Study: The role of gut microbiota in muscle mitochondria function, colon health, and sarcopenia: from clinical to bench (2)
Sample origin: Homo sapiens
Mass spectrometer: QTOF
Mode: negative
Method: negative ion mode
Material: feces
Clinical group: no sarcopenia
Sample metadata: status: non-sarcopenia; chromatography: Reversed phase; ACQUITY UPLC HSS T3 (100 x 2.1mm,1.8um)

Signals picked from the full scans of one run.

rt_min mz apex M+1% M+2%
2.55 165.020 4.0e2 - -
2.55 255.936 3.9e2 - -
2.56 463.146 3.5e2 - -
2.56 363.942 2.3e2 - -
2.57 189.858 4.7e2 - -
2.57 367.012 3.2e2 - -
2.57 524.167 3.0e2 - -
2.57 255.232 2.9e2 - -
2.57 257.933 2.8e2 - -
2.58 502.186 6.8e2 - -
2.59 274.038 7.8e2 - -
2.59 114.056 4.7e2 - -
2.59 467.213 4.6e2 - -
2.59 217.861 2.7e2 - -
2.60 454.193 8.2e2 - -
2.60 505.158 5.9e2 - -
2.60 187.098 4.6e2 - -
2.62 745.281 5.2e2 - -
2.62 166.866 3.1e2 - -
2.63 440.139 7.9e2 - -
2.63 413.120 5.4e2 - -
2.64 711.329 9.8e2 - -
2.64 475.110 9.7e2 - -
2.64 399.099 6.0e2 - -
2.65 293.114 1.0e3 - -
2.66 506.185 5.5e2 - -
2.66 220.065 5.5e2 - -
2.66 542.161 2.4e2 - -
2.67 211.065 5.6e2 - -
2.68 665.243 4.2e2 - -
2.68 254.949 3.2e2 - -
2.70 227.904 3.4e2 - -
2.72 955.968 3.3e2 - -
2.75 284.125 8.9e2 - -
2.75 167.909 2.6e2 - -
2.76 130.943 4.9e2 - -
2.77 391.138 7.3e2 - -
2.77 195.139 4.2e2 - -
2.77 315.191 4.1e2 - -
2.77 503.189 4.1e2 - -
